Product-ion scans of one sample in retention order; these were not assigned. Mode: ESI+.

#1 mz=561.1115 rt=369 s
107.0906:4 123.0458:5 147.0723:4 179.0642:5 179.1037:3 181.0874:5 199.1166:4 209.0788:4 219.1745:6 222.0849:4 225.0635:5 281.1378:4 313.1638:5 357.1569:5 397.2662:4 399.1921:4 423.2331:4 431.3024:5 559.1279:6 559.2410:4 559.3182:5 561.1116:100

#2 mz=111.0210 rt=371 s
77.9989:25 79.0002:17 79.0165:6 79.9983:10 83.9950:7 87.0045:89 88.0041:75 88.0246:8 89.0031:16 90.0078:7 91.0087:7 93.0033:22 96.0092:60 97.0097:100 97.9941:10 98.0064:17 99.0122:7 99.9533:8 100.0122:12 106.0156:25 109.0204:6 111.0201:7

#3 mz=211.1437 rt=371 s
83.9760:7 85.1033:11 86.0973:9 90.9037:8 95.0843:6 109.1047:10 113.0590:11 123.1189:10 141.0181:6 143.0827:8 150.0625:3 154.0057:7 154.0719:9 160.0925:13 171.0559:9 183.1560:7 195.1418:9 211.1470:100

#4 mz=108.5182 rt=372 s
77.9981:16 79.0547:18 87.0039:100 91.0531:15 96.0072:13

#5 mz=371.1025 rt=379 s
75.0440:5 91.0580:23 149.0463:8 178.9650:7 191.0039:5 225.0432:7 248.9885:6 250.9703:12 265.0235:8 267.0012:43 268.0034:7 268.9809:20 269.9810:6 281.0533:11 283.0323:7 285.0112:74 286.0148:9 287.0082:11 299.0635:18 355.0703:100 356.0707:22 357.0686:13

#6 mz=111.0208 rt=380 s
78.9990:57 79.9965:12 83.9967:33 87.0039:25 88.0046:81 95.0148:15 96.0085:15 97.0095:100 98.0027:16 98.9620:9 99.0111:12 100.0127:10 106.0132:13 109.0194:18

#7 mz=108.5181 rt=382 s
77.9982:70 82.9974:15 87.0022:100 88.9405:22 98.0115:47

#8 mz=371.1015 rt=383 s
91.0569:56 115.0094:19 137.0547:41 151.1515:23 161.0117:17 177.0915:25 193.0808:22 207.0075:18 222.9381:17 252.0935:24 253.1163:21 266.9995:61 267.1114:21 268.9772:23 285.0125:89 286.0138:49 317.1774:19 341.0717:17 355.0729:100 356.0680:37 369.1826:62 369.2231:24

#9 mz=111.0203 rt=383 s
77.9986:50 78.9993:12 83.9950:14 84.9958:5 87.0058:51 88.0043:100 89.0013:62 93.0000:10 96.9791:14 97.0104:69 98.0054:16 98.0320:10 98.9417:10 100.0160:15 101.0120:16 106.0156:35

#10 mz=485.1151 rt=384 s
85.0639:3 97.0644:5 109.1059:4 137.0588:4 137.0980:4 140.0734:3 151.0775:3 165.0568:3 166.0595:3 169.0872:5 177.0963:3 181.0880:6 197.0856:4 239.0885:4 245.1116:3 267.1259:5 300.1131:4 301.0605:3 357.1405:4 384.1656:3 483.2279:4 485.1116:100

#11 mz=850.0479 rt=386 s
99.9863:8 123.0444:11 179.1054:14 185.9570:7 196.1124:9 209.0796:8 221.1131:7 225.1191:8 225.9345:16 228.9107:10 299.2556:18 301.2578:7 399.1680:8 403.2711:8 410.9928:8 486.2864:8 543.9604:10 563.9565:13 675.9664:12 808.0087:100 808.9984:10 847.4237:7

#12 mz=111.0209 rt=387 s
78.0000:10 78.9977:22 83.9962:4 84.9933:5 87.0034:27 88.0040:69 89.0024:32 90.0074:4 93.0033:8 96.0082:8 97.0101:100 97.9774:5 98.0065:17 98.1352:2 98.9972:6 99.0093:6 100.0139:35 101.0100:7 106.0142:34 107.0140:7 109.0187:4 111.0208:5

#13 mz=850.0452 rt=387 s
81.0327:10 123.0405:16 123.0763:10 163.1208:9 175.9822:10 197.0823:19 202.9679:11 237.1144:9 245.9350:14 264.9321:9 299.2563:15 299.9271:9 319.9512:10 337.1302:9 483.2156:10 563.9804:11 631.3726:9 675.9781:20 792.5696:10 808.0009:100 809.0217:23 850.0395:13

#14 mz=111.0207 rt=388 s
77.9993:24 78.9999:24 79.9960:9 83.9951:5 87.0036:41 88.0040:90 89.0035:8 90.0072:11 92.0056:4 95.0318:6 96.0091:14 97.0099:100 98.0089:11 99.0122:4 100.0360:4 101.0112:5 102.9597:5 105.0199:4 106.0148:24 108.0218:6 109.0170:9 111.0237:6

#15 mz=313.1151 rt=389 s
164.9868:8 179.0027:13 191.0012:30 192.9827:9 205.0186:6 207.0317:22 209.0123:29 210.9899:6 223.0242:6 223.0645:10 225.0431:38 226.0413:8 227.0235:9 248.9894:24 265.0211:15 267.0013:28 281.0505:23 283.0310:26 285.0205:8 299.0629:100 300.0642:34 301.0630:13

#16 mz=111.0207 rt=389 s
77.9986:18 78.9995:41 82.9949:13 83.0589:6 87.0040:54 88.0043:100 89.0011:12 91.0039:13 96.0085:8 97.0099:64 98.0004:21 98.9965:14 100.0158:11 101.9486:10 106.0160:22

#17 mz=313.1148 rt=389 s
123.0403:2 191.0011:6 207.0333:5 209.0135:4 223.0619:5 225.0437:20 226.0469:2 248.9909:4 265.0207:5 267.0000:3 281.0535:21 282.0587:4 283.0338:11 284.0312:3 299.0635:100 300.0638:28 301.0617:10

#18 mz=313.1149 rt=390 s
139.1116:4 181.0779:3 191.0042:12 192.0007:5 207.0381:9 209.0118:11 223.0268:3 223.0658:16 225.0453:19 226.0406:8 227.0213:5 248.9903:7 266.9977:17 267.9982:4 281.0517:21 282.0504:6 283.0334:18 285.0289:4 299.0633:100 300.0619:19 301.0579:16 311.1506:5

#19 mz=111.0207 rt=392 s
78.9977:32 79.9971:10 82.9946:12 83.9966:19 84.9960:9 87.0040:24 88.0038:66 89.0027:16 91.0095:6 96.0097:37 97.0090:100 98.0013:18 100.9584:9 101.0098:6 106.0152:18 109.0221:8

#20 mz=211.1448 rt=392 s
83.0836:10 86.0959:9 95.0861:5 98.0626:12 100.0788:14 123.0444:13 129.9398:13 147.1184:16 150.0662:9 151.1466:6 167.1609:13 168.0800:20 169.9441:9 178.1185:14 183.1533:15 195.1163:15 205.0446:16 211.1467:100

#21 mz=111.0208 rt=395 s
78.9989:56 82.0741:5 82.9989:7 83.0514:9 83.9966:6 84.9928:5 85.0692:8 87.0033:11 88.0038:100 89.0055:12 90.0032:9 91.9337:5 92.9997:7 96.0020:10 97.0099:78 98.0046:18 99.8769:3 100.0109:12 101.0084:3 104.0137:6 106.0159:63 109.0205:5

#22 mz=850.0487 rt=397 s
98.0731:6 137.0610:7 169.0851:6 175.9897:13 183.9654:5 197.9497:6 200.9369:5 210.9206:7 245.9383:8 246.9183:7 299.2622:18 299.9277:10 321.1459:5 371.1669:6 384.1886:6 635.9529:13 675.9756:18 807.9041:6 807.9995:100 808.9965:19 810.0050:5 847.3917:7

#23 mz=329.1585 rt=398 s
77.0073:16 87.0438:21 97.0684:18 98.0673:16 101.0566:24 102.0907:15 116.0796:20 121.1005:27 125.0998:16 141.0521:15 181.0795:25 183.0641:46 183.1066:21 189.0953:16 195.1010:18 197.0773:36 207.1315:18 214.1522:18 254.0178:17 267.1190:16 327.1372:32 329.1557:100

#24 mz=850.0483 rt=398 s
179.0686:9 185.9541:9 197.0790:12 209.1179:16 212.9091:11 227.9244:18 238.9557:12 245.9403:12 248.9149:18 299.2574:20 299.9281:16 411.9421:16 443.2223:10 597.2787:9 626.3298:9 655.9727:11 675.9968:16 808.0044:100 809.0051:21 810.0033:11 847.3752:9 850.0483:10

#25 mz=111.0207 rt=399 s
77.9859:9 77.9998:7 78.9978:32 79.9967:10 83.9966:18 84.9473:4 87.0040:65 88.0049:100 89.0016:19 91.0526:7 93.0018:8 95.9510:7 96.0112:25 97.0096:98 97.9503:6 98.0048:13 99.0109:8 100.0095:21 101.0117:10 106.0142:43 109.0189:16 111.0215:11

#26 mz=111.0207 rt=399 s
77.9981:21 78.9992:50 79.9972:9 83.9967:18 87.0041:27 88.0039:41 88.0215:9 89.0025:7 93.9991:7 96.0086:14 97.0108:100 98.0058:24 100.0148:14 101.0142:6 106.0164:15 107.0111:9 109.0201:16

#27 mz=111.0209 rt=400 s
78.9999:34 79.9972:11 83.0861:5 83.9967:17 87.0027:23 88.0045:100 89.0023:17 91.0052:4 93.0053:3 97.0102:99 98.0068:61 98.9993:5 99.0138:14 100.0175:6 100.9458:4 101.0089:4 103.9521:4 106.0151:65 107.0135:14 109.0190:20 111.0185:6

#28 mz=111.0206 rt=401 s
77.9981:6 78.9991:27 79.9967:12 82.9941:4 83.9934:9 84.9956:3 87.0036:19 88.0044:100 89.0006:17 91.0067:9 93.0022:9 96.0120:4 97.0098:98 98.0084:18 99.0088:5 99.9456:3 100.0102:11 101.0113:9 103.8706:3 106.0144:28 107.0128:4 109.0183:16

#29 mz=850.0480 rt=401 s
92.0337:15 101.0625:9 123.1179:9 164.9556:12 181.0849:22 211.0912:9 241.9578:11 248.9164:14 291.0018:9 299.2576:22 307.1713:10 333.2166:9 518.2572:10 543.9573:9 563.9937:9 655.9704:9 675.9832:33 807.9955:100 808.9950:14 846.5554:16 847.5272:10 850.0443:20

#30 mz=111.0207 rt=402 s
75.9415:4 77.9984:9 78.9990:51 79.9959:10 82.9978:8 83.9988:11 87.0038:21 88.0040:72 89.0023:26 93.0032:12 96.0103:25 97.0104:100 98.0058:11 98.9387:3 99.0147:11 100.0142:13 100.8868:4 101.0117:16 106.0143:38 106.0352:4 107.0100:7 109.0187:5

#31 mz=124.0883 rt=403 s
80.0588:8 81.0728:10 97.0648:13 98.9401:13 100.9420:12 115.9658:32 116.9709:36 124.0866:100

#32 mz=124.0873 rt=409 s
80.0472:5 96.0712:20 98.9613:13 102.9450:10 105.0707:13 115.9647:40 116.9736:36 124.0903:100

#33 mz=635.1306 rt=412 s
83.0848:7 99.0826:7 101.0584:6 109.1020:10 129.1145:5 129.9931:5 137.0603:9 149.0705:6 153.0483:6 255.1667:6 281.1856:5 305.1801:6 310.1738:6 328.8278:6 373.2345:5 385.1975:6 399.2194:5 403.2994:6 407.2021:6 407.2885:7 632.2766:6 635.1266:100

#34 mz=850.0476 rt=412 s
123.0399:9 139.1103:6 166.0834:7 173.9957:8 181.0833:6 193.0954:7 197.0796:16 246.9193:6 259.9487:6 289.1086:5 299.2644:11 299.9366:7 339.1395:6 425.2059:6 439.2237:6 489.3416:6 489.4174:6 675.9865:24 694.0189:6 808.0078:100 809.0106:24 850.0403:35

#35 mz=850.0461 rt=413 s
109.1004:6 137.0538:7 163.1171:6 197.0720:5 221.1078:5 231.1701:5 238.9743:7 299.1169:6 299.2617:34 299.9270:7 325.1653:6 415.2037:7 451.9476:13 487.2115:9 501.3101:6 543.9525:5 563.9685:8 655.9955:6 808.0018:100 808.9962:27 810.0076:6 850.0336:9

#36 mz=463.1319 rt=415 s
111.0508:17 191.0036:31 207.0368:29 209.0114:21 223.0646:65 224.0665:24 225.0429:79 227.0373:17 281.0490:34 282.0500:13 283.0312:16 285.1332:12 297.0798:21 299.0623:100 300.0623:43 301.0548:14 355.0779:29 373.3163:13 461.2119:19 461.2475:13 461.3269:13 461.3579:31

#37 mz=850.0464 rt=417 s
97.0662:10 149.9498:7 175.9873:11 180.0735:10 198.0789:7 221.0869:12 228.9096:10 236.9640:7 247.9321:10 299.9381:9 379.9592:7 445.2053:8 455.2309:7 541.9741:7 563.9655:11 675.9773:15 676.0209:9 754.3416:7 808.0038:100 808.3055:8 808.9948:9 850.0551:9

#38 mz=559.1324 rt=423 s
191.0035:1 207.0330:2 209.0129:1 223.0685:2 224.0640:1 225.0498:3 226.0482:2 227.0424:1 269.0019:1 281.0527:2 283.0460:1 285.0076:2 287.0133:1 299.0618:2 300.0717:1 355.0765:1 357.0685:4 358.0677:1 371.1069:1 372.1000:2 373.1013:3 559.1326:100

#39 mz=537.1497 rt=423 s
191.0021:22 207.0329:38 209.0138:12 223.0647:56 224.0661:13 225.0436:47 226.0446:11 248.9897:9 250.9694:12 267.0000:33 268.0005:7 268.9781:11 281.0518:17 285.0105:22 286.0118:9 299.0620:29 355.0710:100 356.0715:29 357.0726:13 371.1025:41 372.1029:17 373.0920:8

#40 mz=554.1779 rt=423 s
191.0023:37 207.0337:56 209.0140:29 223.0645:88 224.0652:15 225.0435:98 226.0424:16 248.9897:15 265.0206:19 267.0002:39 281.0516:32 283.0345:14 285.0103:38 297.0816:23 299.0626:61 300.0600:14 355.0711:100 356.0732:39 357.0677:22 371.1025:91 372.1006:20 373.1030:14

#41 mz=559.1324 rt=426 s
191.0024:1 207.0333:1 209.0341:1 223.0639:2 224.0670:1 225.0556:2 226.0430:1 227.0445:1 267.0033:1 268.9978:2 285.0084:1 299.0698:1 300.0645:1 301.0597:1 355.0712:1 356.0707:1 357.0692:3 358.0690:1 371.1012:1 373.0970:2 374.1017:1 559.1327:100

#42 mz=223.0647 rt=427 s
83.9310:14 98.9624:11 118.9965:26 123.0807:11 125.0704:12 137.9650:27 153.0760:11 155.9790:20 156.9889:12 162.9683:20 164.9838:18 170.9526:16 183.1059:15 191.0038:63 192.0034:29 196.9762:29 204.1119:11 207.0326:90 208.0318:43 209.0162:26 221.1197:11 223.0638:100

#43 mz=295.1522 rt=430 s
105.0680:46 119.0528:41 123.0822:46 125.0995:59 139.0722:46 163.0750:79 165.2019:39 172.0766:47 181.0842:70 191.0058:62 195.0965:72 206.0892:38 221.1191:86 234.1167:70 237.1078:54 248.9863:57 265.0149:46 267.0006:63 281.0564:100 282.0544:91 293.1398:84 293.1756:45

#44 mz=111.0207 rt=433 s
78.9985:12 79.9959:8 83.9970:6 84.9933:4 87.0055:14 88.0047:100 89.0043:23 89.0939:2 93.0053:5 96.0083:4 97.0101:88 98.0069:12 98.9995:3 100.0131:11 101.0092:2 106.0152:15 107.0139:6 109.0197:9 111.0174:3

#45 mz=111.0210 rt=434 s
77.9986:6 79.0007:27 79.9978:8 83.9971:12 84.9941:7 87.0065:4 88.0047:100 89.0030:20 90.0004:3 91.0098:11 93.0024:10 93.9995:2 97.0101:91 98.0046:37 98.9627:3 98.9982:5 100.0130:11 101.0115:7 101.9478:3 102.9558:3 106.0152:40 109.0179:12

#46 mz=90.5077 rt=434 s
79.0002:84 83.9983:33 87.9799:49 88.0041:100

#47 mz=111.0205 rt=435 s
78.0018:3 78.9999:36 79.9972:7 83.9959:3 87.0065:7 88.0043:82 89.0020:17 92.0074:2 93.0032:5 96.0131:6 97.0103:100 98.0042:24 98.9958:5 99.0129:2 100.0126:15 101.0105:6 106.0152:31 107.0114:6 109.0204:4

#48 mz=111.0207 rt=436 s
77.9984:2 78.9996:44 79.9967:11 81.0906:3 83.9983:12 84.9951:4 87.0040:10 88.0044:98 89.0015:21 91.0073:7 91.9901:3 93.0022:18 93.9997:3 97.0097:100 98.0050:34 100.0112:19 101.0114:14 101.9831:4 106.0157:38 107.0104:4 109.0180:17 111.0169:3

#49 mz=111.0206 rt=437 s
77.9897:2 78.9992:36 79.9959:10 83.9969:14 87.0037:4 88.0044:100 89.0021:14 91.0085:3 93.0026:9 96.0059:4 97.0100:76 98.0068:18 98.9547:2 100.0126:18 101.0097:7 106.0144:29 109.0204:7 111.0214:2

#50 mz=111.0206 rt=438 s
78.9984:47 79.9976:11 83.0851:2 83.9971:5 87.0050:5 88.0047:100 89.0031:40 91.0014:2 91.9863:2 96.0098:5 97.0095:96 98.0051:19 99.0019:3 99.0163:2 100.0098:14 100.1156:3 101.0113:11 106.0158:36 107.0125:10 109.0194:17 111.0183:2

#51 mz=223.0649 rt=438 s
81.0573:21 91.0551:32 97.0700:25 98.9610:22 115.9663:25 133.0119:25 148.9617:24 155.9810:34 164.9843:28 171.9809:28 175.9787:28 180.9618:22 182.9619:25 184.8880:38 190.9991:92 192.0024:84 204.1143:22 207.0354:74 208.0468:23 209.0081:61 214.9881:28 223.0660:100

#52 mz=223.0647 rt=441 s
123.0828:16 135.1173:7 137.9662:7 138.0258:13 150.0417:7 156.9828:6 163.0039:7 182.9773:7 186.9795:7 189.0210:8 191.0035:14 192.0022:22 198.9902:11 200.0082:9 200.9695:9 204.1433:9 205.0812:7 206.1315:10 207.0337:68 207.1354:8 209.0111:26 223.0664:100

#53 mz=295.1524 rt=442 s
85.0802:36 91.0576:52 99.0780:35 113.0229:26 121.0629:31 123.1181:42 153.0479:26 153.0877:39 156.9588:26 167.0715:28 177.0814:28 179.0038:27 235.0943:30 237.1069:46 248.9948:38 265.0258:52 266.9953:35 281.0565:57 283.0299:59 293.1391:49 293.1803:57 295.1525:100

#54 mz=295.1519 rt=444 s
113.0605:18 124.0456:12 137.0951:19 137.1310:14 152.0807:12 167.0641:20 175.9812:14 177.0912:23 179.1115:23 204.8652:12 205.1552:12 207.0873:15 221.1081:13 230.1137:12 231.9422:13 235.1368:20 267.0195:14 281.0490:14 283.0311:39 293.1378:40 293.1762:100 295.1534:68

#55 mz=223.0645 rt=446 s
107.0836:24 111.0451:23 114.9490:17 115.0696:17 115.9721:25 121.0897:20 133.0177:24 159.9459:65 161.0944:20 162.9706:20 164.9901:22 177.9699:29 178.0601:20 179.1119:24 185.8820:18 191.0004:100 192.0026:38 203.9976:18 207.0341:67 208.0382:19 209.0071:24 216.9987:28

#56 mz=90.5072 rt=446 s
83.9967:13 87.0052:22 88.0043:100 89.0017:13

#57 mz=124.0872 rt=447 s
84.9462:4 98.9632:7 101.9533:7 115.9657:31 116.9731:23 124.0887:100

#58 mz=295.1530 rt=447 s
79.8825:27 102.9463:27 120.0564:19 123.0399:32 138.0673:19 163.0725:19 171.0808:27 177.0869:19 179.0165:20 180.0027:19 183.0975:19 185.0470:22 193.0849:21 221.1190:38 225.0460:28 226.0583:26 265.0264:24 266.9928:33 281.0535:31 282.0423:18 293.1599:23 295.1530:100

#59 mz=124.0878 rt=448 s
83.0627:10 101.9471:18 115.9642:25 116.9720:28 124.0856:100

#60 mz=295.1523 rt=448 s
93.0713:29 111.1199:37 115.0717:27 121.0676:34 123.0434:65 137.9660:31 153.0914:34 157.9835:27 163.0189:37 164.0867:31 165.0894:41 179.0651:27 184.9863:31 195.1056:30 207.0281:30 231.0911:29 237.1160:56 248.9863:72 266.0206:31 266.9888:56 281.0472:28 295.1544:100

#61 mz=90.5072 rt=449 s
78.9988:29 82.9985:7 87.0028:6 88.0046:100 89.0026:17

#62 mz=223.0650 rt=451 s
84.9576:10 97.9688:9 99.9596:16 115.9647:10 137.9695:12 140.9523:13 151.0278:14 153.9469:9 156.9875:10 159.9407:11 161.9729:13 163.0829:13 164.0614:12 164.1519:13 165.0902:12 182.9632:12 191.0011:15 192.0021:19 198.9716:17 207.0299:84 209.0132:18 223.0645:100

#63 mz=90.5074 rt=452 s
78.9990:56 79.5012:19 87.0061:31 88.0050:100

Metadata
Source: Eggerthella lenta
MS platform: maXis
Preparation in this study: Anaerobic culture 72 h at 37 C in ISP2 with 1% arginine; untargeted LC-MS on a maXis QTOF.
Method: maXis
Setting: anaerobic, 37 C
Time: 72 h
Strain: AB8n2
Medium: ISP2 with 1% arginine
Data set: UCSF E lenta cultures of 30 isolates
